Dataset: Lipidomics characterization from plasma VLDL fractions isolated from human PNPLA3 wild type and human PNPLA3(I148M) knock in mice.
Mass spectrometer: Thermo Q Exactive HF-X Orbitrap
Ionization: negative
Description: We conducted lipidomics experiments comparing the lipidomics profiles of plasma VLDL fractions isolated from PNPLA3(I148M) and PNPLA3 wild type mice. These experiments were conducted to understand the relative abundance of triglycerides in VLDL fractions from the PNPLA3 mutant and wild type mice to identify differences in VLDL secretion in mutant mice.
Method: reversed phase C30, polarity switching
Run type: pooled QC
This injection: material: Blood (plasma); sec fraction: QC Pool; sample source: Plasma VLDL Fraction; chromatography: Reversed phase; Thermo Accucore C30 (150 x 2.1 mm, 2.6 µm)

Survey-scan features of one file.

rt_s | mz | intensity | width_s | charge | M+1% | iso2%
738 | 293.176 | 6.1e5 | 16 | - | - | -
738 | 384.936 | 6.1e5 | 14 | - | - | -
738 | 586.838 | 4.7e5 | 16 | - | - | -
738 | 781.634 | 4.6e5 | 12 | - | - | -
738 | 357.064 | 4.2e5 | 18 | - | - | -
738 | 514.922 | 4.1e5 | 15 | - | - | -
739 | 850.627 | 4.8e5 | 10 | 1 | 52 | -
740 | 248.962 | 5.2e6 | 17 | 1 | 9 | 2
740 | 226.979 | 1.1e6 | 46 | - | - | -
740 | 248.898 | 9.7e5 | 6 | - | - | -
740 | 552.877 | 8.9e5 | 16 | 1 | 23 | -
740 | 371.119 | 5.5e5 | 20 | - | - | -
740 | 294.982 | 4.2e5 | 104 | - | - | -
741 | 396.891 | 1.8e6 | 11 | 1 | 7 | -
741 | 280.940 | 1.0e6 | 10 | - | - | -
741 | 482.958 | 5.7e5 | 15 | - | - | -
741 | 794.952 | 3.9e5 | 19 | - | - | -
742 | 426.968 | 1.9e6 | 17 | - | - | -
742 | 504.901 | 1.3e6 | 16 | 1 | 15 | -
742 | 518.916 | 1.1e6 | 17 | - | - | -
742 | 550.880 | 7.5e5 | 16 | - | - | -
742 | 456.961 | 5.8e5 | 10 | - | - | -
742 | 508.894 | 3.9e5 | 16 | - | - | -
742 | 527.467 | 9.1e5 | 19 | 1 | 39 | -
742 | 248.730 | 4.3e5 | 10 | - | - | -
742 | 492.856 | 4.2e5 | 16 | - | - | -
743 | 740.548 | 1.6e7 | 8 | 1 | 41 | 10
743 | 280.983 | 9.3e5 | 94 | - | - | -
743 | 808.536 | 7.8e5 | 7 | 1 | 49 | -
743 | 499.436 | 6.7e5 | 19 | - | - | -
743 | 588.835 | 4.0e5 | 15 | - | - | -
744 | 249.049 | 1.1e6 | 12 | - | - | -
744 | 739.542 | 1.0e6 | 7 | - | - | -
744 | 540.859 | 6.3e5 | 17 | - | - | -
744 | 484.955 | 5.5e5 | 17 | - | - | -
744 | 472.936 | 4.1e5 | 16 | - | - | -
745 | 248.949 | 3.8e5 | 54 | - | - | -
745 | 257.940 | 3.7e5 | 6 | - | - | -
747 | 248.902 | 1.2e6 | 58 | - | - | -
747 | 249.006 | 5.0e5 | 48 | - | - | -
747 | 248.945 | 4.3e5 | 23 | - | - | -
748 | 248.897 | 7.7e5 | 5 | - | - | -
749 | 356.901 | 5.6e5 | 93 | - | - | -
749 | 776.547 | 5.3e5 | 15 | 1 | 59 | -
750 | 762.510 | 3.2e6 | 7 | 1 | 50 | 12
753 | 572.888 | 3.9e5 | 71 | - | - | -
754 | 826.563 | 3.7e7 | 10 | 1 | 51 | 14
754 | 249.042 | 8.3e5 | 16 | - | - | -
755 | 894.550 | 1.8e6 | 8 | 1 | 43 | -
755 | 962.537 | 6.5e5 | 9 | 1 | 40 | -
756 | 766.540 | 7.7e5 | 10 | 1 | 46 | 18
756 | 788.526 | 6.5e5 | 8 | 1 | 46 | 15
757 | 620.865 | 3.8e5 | 141 | - | - | -
757 | 570.891 | 3.7e5 | 84 | - | - | -
760 | 852.578 | 5.7e6 | 11 | 1 | 53 | 15
767 | 742.541 | 1.5e6 | 9 | 1 | 41 | 15
768 | 802.562 | 6.9e7 | 11 | 1 | 48 | 13
768 | 870.550 | 2.6e6 | 11 | 1 | 54 | 15
768 | 938.538 | 7.4e5 | 12 | 1 | 52 | 24
768 | 200.640 | 6.8e5 | 11 | 2 | 14 | -
769 | 1560.125 | 6.0e5 | 6 | 1 | 84 | 54
769 | 200.646 | 4.4e5 | 9 | 2 | 20 | -
770 | 586.904 | 4.3e5 | 73 | - | - | -
770 | 792.533 | 3.8e5 | 9 | 1 | 55 | -
770 | 885.574 | 3.8e5 | 11 | - | - | -
770 | 802.651 | 3.8e5 | 11 | - | - | -
772 | 560.877 | 4.7e5 | 33 | - | - | -
772 | 212.911 | 4.0e5 | 3 | - | - | -
773 | 738.510 | 9.1e5 | 7 | 1 | 43 | 17
774 | 828.578 | 6.4e6 | 12 | 1 | 52 | 17
780 | 764.525 | 8.9e5 | 6 | 1 | 41 | -
781 | 249.006 | 4.1e5 | 24 | - | - | -
788 | 714.510 | 5.3e5 | 7 | 1 | 46 | -
789 | 249.042 | 8.0e5 | 19 | - | - | -
790 | 865.594 | 2.4e6 | 11 | 1 | 48 | 13
790 | 933.582 | 7.3e5 | 11 | 1 | 46 | -
790 | 1001.569 | 3.8e5 | 11 | 1 | 40 | -
791 | 797.606 | 6.3e7 | 10 | 1 | 46 | 12
791 | 737.584 | 1.4e6 | 10 | 1 | 46 | 13
791 | 1550.211 | 5.7e5 | 6 | 1 | 82 | 45
791 | 516.919 | 4.8e5 | 11 | - | - | -
791 | 518.916 | 4.7e5 | 15 | - | - | -
792 | 796.600 | 4.0e6 | 10 | - | - | -
792 | 426.968 | 1.5e6 | 12 | 1 | 10 | -
792 | 504.901 | 5.3e5 | 13 | 1 | 19 | 67
792 | 787.577 | 4.5e5 | 10 | 1 | 34 | 29
793 | 885.552 | 1.6e7 | 8 | 1 | 54 | 16
793 | 527.467 | 9.1e5 | 13 | 1 | 43 | 8
793 | 555.499 | 6.4e5 | 13 | 1 | 40 | -
793 | 468.942 | 4.2e5 | 11 | 1 | 28 | -
794 | 499.436 | 7.4e5 | 14 | 1 | 38 | -
794 | 953.539 | 5.9e5 | 8 | 1 | 57 | 23
796 | 248.898 | 9.3e5 | 17 | - | - | -
796 | 828.578 | 4.3e6 | 12 | 1 | 51 | 14
796 | 853.581 | 3.9e5 | 11 | - | - | -
798 | 746.515 | 1.4e6 | 7 | 1 | 55 | 12
799 | 852.578 | 6.4e5 | 16 | - | - | -
803 | 854.593 | 5.2e5 | 15 | - | - | -
803 | 861.552 | 9.4e5 | 7 | 1 | 58 | 15
803 | 248.904 | 9.3e5 | 9 | - | - | -
805 | 810.568 | 3.7e5 | 11 | 1 | 61 | -
809 | 249.004 | 4.3e5 | 11 | - | - | -
810 | 249.048 | 1.2e6 | 9 | - | - | -
810 | 840.578 | 5.9e5 | 11 | 1 | 53 | 16
811 | 709.554 | 4.4e6 | 8 | 1 | 41 | 10
816 | 748.531 | 6.1e5 | 7 | 1 | 42 | 17
817 | 249.042 | 8.4e5 | 5 | - | - | -
819 | 248.905 | 6.3e5 | 3 | - | - | -
820 | 248.902 | 1.1e6 | 14 | - | - | -
822 | 248.897 | 8.6e5 | 6 | - | - | -
822 | 812.583 | 5.7e5 | 11 | - | - | -
822 | 249.007 | 3.8e5 | 13 | - | - | -
823 | 816.578 | 8.8e5 | 10 | 1 | 47 | 17
823 | 280.940 | 5.1e5 | 41 | - | - | -
825 | 722.515 | 6.6e5 | 8 | 1 | 43 | 10
825 | 838.599 | 4.6e5 | 11 | 1 | 45 | -
829 | 887.567 | 6.4e5 | 8 | 1 | 50 | 21
832 | 248.897 | 6.6e5 | 6 | - | - | -
833 | 663.570 | 5.9e5 | 16 | - | - | -
834 | 248.905 | 6.9e5 | 8 | - | - | -
834 | 248.941 | 4.1e5 | 12 | - | - | -
835 | 249.002 | 4.6e5 | 14 | - | - | -
838 | 878.594 | 9.1e6 | 11 | 1 | 53 | 17
838 | 946.581 | 5.3e5 | 10 | 1 | 57 | 16
840 | 775.599 | 6.6e5 | 9 | 1 | 57 | 18
841 | 778.562 | 2.2e6 | 11 | 1 | 43 | 12
844 | 249.006 | 3.8e5 | 4 | - | - | -
846 | 940.553 | 4.0e5 | 11 | 1 | 55 | -
848 | 804.578 | 2.2e7 | 12 | 1 | 49 | 14
849 | 872.565 | 1.3e6 | 11 | 1 | 47 | 17
849 | 744.557 | 4.8e5 | 11 | 1 | 59 | 15
853 | 830.594 | 1.7e6 | 15 | - | - | -
854 | 249.042 | 9.0e5 | 22 | - | - | -
854 | 249.002 | 3.8e5 | 7 | - | - | -
857 | 790.541 | 1.1e6 | 8 | 1 | 51 | 14
859 | 248.897 | 8.0e5 | 7 | - | - | -
862 | 249.049 | 8.0e5 | 10 | - | - | -
863 | 854.594 | 2.4e7 | 10 | 1 | 51 | 16
863 | 922.581 | 1.3e6 | 10 | 1 | 63 | 18
863 | 990.568 | 3.9e5 | 9 | 1 | 64 | 24
866 | 802.562 | 9.8e5 | 3 | 1 | 53 | -
866 | 539.788 | 6.8e5 | 7 | - | - | -
866 | 212.911 | 4.1e5 | 3 | - | - | -
867 | 248.901 | 1.1e6 | 38 | - | - | -
867 | 348.870 | 9.7e5 | 6 | - | - | -
868 | 346.872 | 1.2e6 | 7 | - | - | -
868 | 560.877 | 3.8e5 | 5 | - | - | -
870 | 1027.868 | 6.7e6 | 8 | 1 | 66 | 26
870 | 1095.856 | 1.1e6 | 8 | 1 | 63 | 29
870 | 1017.839 | 5.4e5 | 8 | 1 | 77 | 57
870 | 231.932 | 2.5e6 | 4 | - | - | -
870 | 212.911 | 2.2e6 | 4 | - | - | -
871 | 248.941 | 4.4e5 | 30 | - | - | -
872 | 1007.900 | 7.5e5 | 10 | 1 | 85 | 37
876 | 830.594 | 2.9e7 | 11 | 1 | 49 | 15
876 | 898.581 | 1.5e6 | 11 | 1 | 50 | 17
876 | 426.968 | 1.3e6 | 30 | 1 | 8 | -
876 | 249.046 | 1.1e6 | 21 | - | - | -
876 | 770.572 | 6.0e5 | 8 | - | - | -
877 | 966.568 | 4.3e5 | 13 | 1 | 49 | 20
878 | 248.901 | 1.1e6 | 7 | - | - | -
879 | 249.043 | 8.0e5 | 5 | - | - | -
880 | 766.541 | 2.3e6 | 8 | 1 | 46 | 18
881 | 249.002 | 4.3e5 | 37 | - | - | -
891 | 212.911 | 6.8e5 | 4 | - | - | -
893 | 742.542 | 9.1e5 | 8 | 1 | 47 | 14
893 | 248.902 | 1.1e6 | 17 | - | - | -
903 | 856.610 | 2.5e6 | 12 | 1 | 49 | 17
904 | 774.546 | 1.5e6 | 7 | 1 | 51 | 14
905 | 249.048 | 1.0e6 | 17 | - | - | -
905 | 248.897 | 5.9e5 | 3 | - | - | -
907 | 249.006 | 3.7e5 | 6 | - | - | -
913 | 248.942 | 4.4e5 | 15 | - | - | -
918 | 248.905 | 8.3e5 | 5 | - | - | -
920 | 249.006 | 3.9e5 | 17 | - | - | -
922 | 249.050 | 6.4e5 | 7 | - | - | -
923 | 776.562 | 1.3e6 | 7 | 1 | 52 | 18
923 | 212.911 | 7.3e5 | 4 | - | - | -
923 | 352.854 | 4.6e5 | 5 | - | - | -
924 | 249.043 | 1.0e6 | 15 | - | - | -
929 | 1480.891 | 4.3e5 | 7 | 1 | 88 | 46
930 | 750.546 | 8.0e5 | 8 | 1 | 52 | 17
930 | 844.610 | 5.8e5 | 12 | 1 | 45 | -
930 | 248.941 | 4.1e5 | 17 | - | - | -
932 | 248.897 | 7.3e5 | 9 | - | - | -
934 | 249.002 | 3.8e5 | 11 | - | - | -
937 | 249.043 | 8.6e5 | 5 | - | - | -
938 | 829.647 | 6.5e5 | 12 | 1 | 64 | 18
944 | 1454.876 | 6.1e5 | 6 | 1 | 78 | 33
945 | 248.903 | 1.1e6 | 13 | - | - | -
946 | 752.562 | 8.8e5 | 7 | 1 | 47 | 11
947 | 806.594 | 5.6e5 | 11 | - | - | -
947 | 248.941 | 4.7e5 | 4 | - | - | -
948 | 803.630 | 4.5e5 | 9 | 1 | 49 | -
951 | 832.610 | 3.5e6 | 12 | 1 | 48 | 17
954 | 855.662 | 1.9e6 | 10 | 1 | 50 | 14
955 | 248.965 | 1.4e6 | 6 | - | - | -
959 | 248.898 | 1.0e6 | 12 | - | - | -
960 | 728.562 | 4.4e5 | 8 | 1 | 40 | -
962 | 249.049 | 8.7e5 | 8 | - | - | -
